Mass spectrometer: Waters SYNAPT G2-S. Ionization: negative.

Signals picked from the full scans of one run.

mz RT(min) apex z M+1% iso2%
187.098 2.13 1.1e3 - - -
363.130 2.13 1.1e3 - - -
549.220 2.13 9.7e2 - - -
169.014 2.13 9.1e2 - - -
108.021 2.13 8.7e2 - - -
331.103 2.13 6.9e2 - - -
389.146 2.13 6.3e2 - - -
551.178 2.13 5.1e2 - - -
167.035 2.15 4.0e3 - - -
315.017 2.15 2.7e3 - - -
176.002 2.15 2.6e3 - - -
176.017 2.15 1.9e3 - - -
274.986 2.15 1.8e3 - - -
654.112 2.15 1.7e3 - - -
317.033 2.15 1.5e3 - - -
259.119 2.15 1.4e3 - - -
299.023 2.15 1.3e3 - - -
264.983 2.15 1.1e3 - - -
211.028 2.15 1.0e3 - - -
139.039 2.15 9.1e2 - - -
243.123 2.15 8.5e2 - - -
335.117 2.15 6.3e2 - - -
192.981 2.15 6.0e2 - - -
645.156 2.15 3.3e2 - - -
324.970 2.17 4.1e3 - - -
119.050 2.17 3.3e3 - - -
457.182 2.17 3.1e3 - - -
123.045 2.17 1.8e3 - - -
433.210 2.17 1.0e3 - - -
173.080 2.17 5.2e2 - - -
153.092 2.17 4.3e2 - - -
129.055 2.19 4.7e3 - - -
178.087 2.19 3.9e3 - - -
445.078 2.19 3.7e3 - - -
385.115 2.19 2.4e3 - - -
269.045 2.19 2.3e3 - - -
357.120 2.19 2.0e3 - - -
290.107 2.19 1.8e3 - - -
327.072 2.19 1.5e3 - - -
182.046 2.19 1.2e3 - - -
214.108 2.20 3.1e3 - - -
317.124 2.20 3.1e3 - - -
181.050 2.20 2.9e3 - - -
116.035 2.20 2.6e3 - - -
287.056 2.20 2.3e3 - - -
222.078 2.20 2.1e3 - - -
228.124 2.20 2.1e3 - - -
320.118 2.20 1.9e3 - - -
563.142 2.20 1.8e3 - - -
137.060 2.20 1.5e3 - - -
333.117 2.20 1.3e3 - - -
287.150 2.20 1.3e3 - - -
345.118 2.20 9.8e2 - - -
212.092 2.20 9.5e2 - - -
130.087 2.20 8.7e2 - - -
399.093 2.20 8.2e2 - - -
418.180 2.20 7.7e2 - - -
285.135 2.20 6.0e2 - - -
450.111 2.20 5.0e2 - - -
193.035 2.23 3.8e3 - - -
234.080 2.23 3.8e3 - - -
485.113 2.23 3.7e3 - - -
307.085 2.23 2.7e3 - - -
363.166 2.23 2.5e3 - - -
647.177 2.23 1.8e3 - - -
377.145 2.23 1.4e3 - - -
123.008 2.23 1.3e3 - - -
647.201 2.23 1.2e3 - - -
152.012 2.23 6.1e2 - - -
425.012 2.25 4.1e3 - - -
327.108 2.25 2.5e3 - - -
462.968 2.25 2.2e3 - - -
340.094 2.25 1.9e3 - - -
257.049 2.25 1.5e3 - - -
630.187 2.25 1.0e3 - - -
306.138 2.25 6.0e2 - - -
212.459 2.25 5.1e2 - - -
150.032 2.25 3.8e2 - - -
616.203 2.25 3.6e2 - - -
236.057 2.27 2.5e3 - - -
566.247 2.27 1.7e3 - - -
261.125 2.27 1.4e3 - - -
212.388 2.27 7.4e2 - - -
212.484 2.27 5.9e2 - - -
212.328 2.27 3.9e2 - - -
343.103 2.28 9.9e2 - - -
187.006 2.28 8.7e2 - - -
270.008 2.28 8.2e2 - - -
212.373 2.28 6.4e2 - - -
212.432 2.28 6.3e2 - - -
623.128 2.28 5.8e2 - - -
628.168 2.28 5.8e2 - - -
120.045 2.28 3.9e2 - - -
286.003 2.30 2.9e3 1 13 -
423.145 2.30 2.3e3 - - -
378.157 2.30 1.4e3 - - -
327.072 2.30 1.1e3 - - -
636.153 2.30 1.0e3 - - -
639.230 2.30 8.9e2 - - -
107.050 2.30 7.4e2 - - -
163.059 2.30 6.9e2 - - -
212.436 2.30 6.5e2 - - -
273.091 2.32 4.1e3 - - -
248.096 2.32 1.5e3 - - -
227.129 2.32 9.6e2 - - -
304.122 2.32 5.7e2 - - -
229.104 2.32 5.2e2 - - -
465.989 2.32 4.5e2 - - -
256.975 2.32 3.4e2 - - -
449.109 2.33 2.4e3 - - -
397.114 2.33 1.2e3 - - -
329.088 2.33 8.9e2 - - -
443.193 2.33 6.4e2 - - -
285.041 2.35 3.3e3 - - -
349.060 2.35 2.3e3 - - -
153.019 2.35 2.1e3 - - -
405.213 2.35 2.0e3 - - -
290.106 2.35 1.6e3 - - -
281.102 2.35 1.5e3 - - -
674.086 2.35 1.2e3 - - -
297.061 2.35 1.2e3 - - -
383.137 2.35 8.2e2 - - -
300.136 2.35 4.9e2 - - -
352.142 2.37 1.4e3 - - -
382.059 2.37 5.3e2 - - -
341.087 2.37 5.2e2 - - -
277.094 2.37 4.5e2 - - -
244.009 2.37 3.5e2 - - -
523.183 2.39 3.9e3 - - -
231.992 2.39 2.3e3 - - -
419.192 2.39 2.2e3 - - -
365.181 2.39 1.9e3 - - -
169.087 2.39 1.9e3 - - -
261.043 2.39 1.6e3 - - -
162.023 2.39 1.6e3 - - -
331.139 2.39 1.6e3 - - -
389.182 2.39 1.3e3 - - -
351.129 2.39 1.0e3 - - -
307.085 2.39 5.4e2 - - -
327.144 2.39 5.2e2 - - -
609.144 2.39 4.4e2 - - -
226.018 2.39 3.8e2 - - -
636.198 2.41 3.8e3 - - -
456.154 2.41 2.5e3 - - -
289.039 2.41 2.0e3 - - -
157.050 2.41 1.9e3 - - -
378.166 2.41 1.3e3 - - -
285.134 2.41 1.2e3 - - -
272.150 2.41 1.1e3 - - -
228.088 2.41 1.0e3 - - -
261.134 2.41 8.0e2 - - -
137.024 2.41 7.2e2 - - -
313.165 2.41 6.8e2 - - -
425.166 2.41 6.1e2 - - -
204.069 2.41 5.4e2 - - -
563.238 2.41 5.4e2 - - -
152.035 2.41 5.2e2 - - -
260.114 2.41 4.8e2 - - -
236.059 2.43 3.9e3 - - -
361.114 2.43 2.2e3 - - -
258.135 2.43 1.9e3 - - -
359.136 2.43 1.3e3 - - -
199.097 2.43 1.3e3 - - -
211.061 2.43 1.3e3 - - -
281.115 2.43 1.1e3 - - -
369.083 2.43 6.1e2 - - -
129.019 2.43 4.2e2 - - -
257.048 2.43 2.9e2 - - -
212.093 2.45 4.0e3 - - -
259.028 2.45 3.5e3 - - -
171.102 2.45 2.3e3 - - -
321.155 2.45 2.1e3 - - -
463.089 2.45 1.8e3 - - -
511.055 2.45 1.7e3 1 28 -
135.045 2.45 1.5e3 - - -
177.055 2.45 1.5e3 - - -
399.038 2.45 8.8e2 - - -
191.035 2.45 6.7e2 - - -
259.118 2.45 5.9e2 - - -
167.071 2.45 4.8e2 - - -
345.119 2.45 4.5e2 - - -
637.103 2.45 4.5e2 - - -
329.159 2.45 4.1e2 - - -
252.979 2.45 4.0e2 - - -
374.128 2.45 3.8e2 - - -
279.018 2.47 3.2e3 - - -
621.111 2.47 2.2e3 1 29 -
431.191 2.47 2.1e3 - - -
270.991 2.47 1.7e3 - - -
276.091 2.47 1.4e3 - - -
389.145 2.47 1.3e3 - - -
214.109 2.47 1.3e3 - - -
333.155 2.47 1.2e3 - - -
223.061 2.47 1.2e3 - - -
188.038 2.47 8.8e2 - - -
391.161 2.47 8.6e2 - - -
229.108 2.47 5.3e2 - - -
346.133 2.47 5.2e2 - - -
353.034 2.47 3.6e2 - - -
336.073 2.48 4.7e3 - - -
537.199 2.48 2.7e3 1 31 -
457.184 2.48 2.7e3 - - -
157.086 2.48 2.6e3 - - -
242.103 2.48 1.9e3 - - -
123.045 2.48 1.8e3 - - -
321.059 2.48 1.6e3 - - -
429.214 2.48 1.6e3 - - -
228.124 2.48 1.3e3 - - -
651.121 2.48 1.1e3 - - -
287.150 2.48 1.0e3 - - -
337.038 2.48 8.8e2 - - -
377.147 2.48 7.1e2 - - -
405.176 2.48 6.4e2 - - -
274.075 2.48 6.0e2 - - -
427.071 2.48 4.4e2 - - -
405.213 2.50 4.3e3 - - -
644.108 2.50 3.9e3 - - -
371.098 2.50 3.5e3 - - -
252.088 2.50 1.9e3 - - -
308.117 2.50 1.2e3 - - -
677.119 2.50 1.0e3 - - -
270.099 2.50 4.6e2 - - -
397.154 2.50 4.1e2 - - -
159.030 2.50 4.0e2 - - -
101.024 2.50 3.2e2 - - -
885.187 2.52 4.3e3 - - -
535.110 2.52 3.5e3 1 33 -
229.144 2.52 3.1e3 - - -
371.135 2.52 2.6e3 - - -
456.158 2.52 2.6e3 1 22 -
654.184 2.52 2.3e3 - - -
290.107 2.52 2.3e3 - - -
160.040 2.52 2.0e3 - - -
244.119 2.52 1.2e3 - - -
149.024 2.52 1.1e3 - - -
144.045 2.52 9.8e2 - - -
831.272 2.52 9.5e2 - - -
147.045 2.52 8.1e2 - - -
413.145 2.52 6.1e2 - - -
195.066 2.52 5.3e2 - - -
247.027 2.52 4.7e2 - - -
257.102 2.52 4.2e2 - - -
155.107 2.52 4.0e2 - - -
239.997 2.53 3.2e3 1 12 -
351.069 2.53 1.6e3 - - -
127.076 2.53 1.2e3 - - -
707.125 2.53 1.2e3 - - -
401.147 2.53 1.1e3 - - -
836.302 2.53 1.0e3 - - -
318.102 2.53 9.7e2 - - -
537.166 2.53 9.7e2 1 49 -
301.129 2.53 6.3e2 - - -
301.039 2.53 4.5e2 - - -
415.198 2.53 3.4e2 - - -
124.040 2.55 4.7e3 - - -
208.061 2.55 1.3e3 - - -
287.056 2.55 1.3e3 - - -
377.181 2.55 1.1e3 - - -
302.035 2.55 8.8e2 - - -
139.040 2.55 8.3e2 - - -
355.140 2.55 7.3e2 - - -
289.165 2.55 6.7e2 - - -
433.207 2.55 5.8e2 - - -
445.208 2.55 5.5e2 - - -
521.166 2.55 4.3e2 - - -
411.132 2.55 2.6e2 - - -
549.162 2.55 2.3e2 - - -
595.132 2.57 3.6e3 1 26 -
241.108 2.57 1.6e3 - - -
399.130 2.57 1.5e3 - - -
257.012 2.57 7.4e2 - - -
254.013 2.57 3.7e2 - - -
128.034 2.57 3.1e2 - - -
317.123 2.60 3.1e3 1 22 -
294.098 2.60 2.7e3 - - -
332.117 2.60 2.5e3 1 22 -
669.204 2.60 2.4e3 - - -
292.122 2.60 1.8e3 - - -
387.129 2.60 1.6e3 - - -
681.131 2.60 1.4e3 1 31 -
398.153 2.60 8.2e2 - - -
178.027 2.60 5.9e2 - - -
445.172 2.60 4.9e2 - - -
346.132 2.60 3.8e2 - - -
429.142 2.60 3.0e2 - - -
389.136 2.60 2.6e2 - - -
193.050 2.61 4.7e3 1 14 -
417.085 2.61 1.8e3 - - -
349.149 2.61 1.6e3 - - -
337.150 2.61 1.0e3 - - -
367.013 2.61 9.0e2 - - -
377.144 2.61 5.9e2 - - -
134.037 2.61 5.6e2 - - -
229.016 2.61 3.9e2 - - -
269.140 2.61 3.4e2 - - -
201.113 2.63 3.1e3 - - -
848.299 2.63 3.0e3 - - -
590.284 2.63 2.0e3 1 38 -
264.089 2.63 1.6e3 - - -
136.040 2.63 8.8e2 - - -
350.129 2.63 2.8e2 - - -
451.065 2.65 4.5e3 - - -
107.050 2.65 3.0e3 - - -
431.191 2.65 1.5e3 - - -
447.093 2.65 1.2e3 - - -
343.140 2.65 9.4e2 - - -
259.994 2.65 9.2e2 - - -
383.134 2.65 7.8e2 - - -
401.143 2.65 4.5e2 - - -
345.040 2.65 4.3e2 - - -
299.151 2.65 3.4e2 - - -
180.038 2.65 2.6e2 - - -
519.149 2.65 2.4e2 - - -
397.151 2.67 3.2e3 - - -
419.135 2.67 3.1e3 - - -
228.123 2.67 2.8e3 - - -
309.146 2.67 1.6e3 - - -
325.093 2.67 1.5e3 - - -
355.103 2.67 1.4e3 - - -
695.183 2.67 8.6e2 - - -
461.109 2.67 5.9e2 - - -
244.995 2.67 5.6e2 - - -
149.061 2.67 3.8e2 - - -
331.176 2.67 3.6e2 - - -
153.092 2.67 3.5e2 - - -
254.104 2.67 3.4e2 - - -
365.142 2.67 3.2e2 - - -
385.155 2.67 2.9e2 - - -
337.036 2.67 2.8e2 - - -
171.102 2.68 3.6e3 - - -
241.108 2.68 3.0e3 - - -
333.156 2.68 3.0e3 - - -
565.121 2.68 2.0e3 1 33 -
609.184 2.68 1.6e3 - - -
187.097 2.68 1.3e3 - - -
197.082 2.68 5.9e2 - - -
237.075 2.68 5.7e2 - - -
461.241 2.68 4.6e2 - - -
679.264 2.68 4.0e2 - - -
413.182 2.68 3.0e2 - - -
457.171 2.68 2.7e2 - - -
227.129 2.70 4.6e3 - - -
127.076 2.70 3.0e3 - - -
404.194 2.70 1.9e3 - - -
665.174 2.70 1.9e3 1 29 -
365.084 2.70 1.4e3 - - -
379.197 2.70 1.2e3 - - -
477.177 2.70 1.2e3 1 35 -
369.117 2.70 8.9e2 - - -
358.097 2.70 8.7e2 - - -
275.113 2.70 6.6e2 - - -
329.124 2.70 5.8e2 - - -
164.071 2.72 2.3e3 - - -
231.123 2.72 9.9e2 - - -
435.128 2.72 4.3e2 - - -
262.987 2.72 4.2e2 - - -
306.138 2.73 3.7e3 - - -
418.207 2.73 3.6e3 - - -
549.162 2.73 2.8e3 - - -
162.023 2.73 2.8e3 - - -
385.114 2.73 2.4e3 1 16 -
179.035 2.73 1.9e3 - - -
261.134 2.73 1.3e3 - - -
264.124 2.73 1.2e3 - - -
257.140 2.73 8.0e2 - - -
204.066 2.73 7.4e2 - - -
335.131 2.73 3.6e2 - - -
432.195 2.73 3.4e2 - - -
365.134 2.73 3.1e2 - - -
359.134 2.75 3.9e3 - - -
334.133 2.75 3.6e3 - - -
111.081 2.75 2.3e3 - - -
256.119 2.75 1.6e3 - - -
533.167 2.75 1.4e3 - - -
320.118 2.75 1.3e3 - - -
388.159 2.75 1.0e3 - - -
215.129 2.75 9.1e2 - - -
216.981 2.75 9.0e2 - - -
266.104 2.75 8.0e2 - - -
124.048 2.75 3.8e2 - - -
154.014 2.75 2.5e2 - - -
289.001 2.75 2.3e2 - - -
330.101 2.75 2.2e2 - - -
307.140 2.78 2.9e3 - - -
201.113 2.78 2.1e3 - - -
341.124 2.78 1.4e3 - - -
137.024 2.78 1.2e3 - - -
395.029 2.78 1.1e3 - - -
402.045 2.78 8.3e2 - - -
441.177 2.78 7.6e2 - - -
259.028 2.78 5.1e2 - - -
242.013 2.80 3.2e3 1 13 -
378.159 2.80 1.9e3 - - -
405.177 2.80 1.7e3 - - -
332.118 2.80 1.5e3 1 18 -
429.176 2.80 1.4e3 - - -
225.077 2.80 1.1e3 - - -
162.056 2.80 1.0e3 - - -
187.006 2.80 6.7e2 - - -
447.224 2.80 6.0e2 - - -
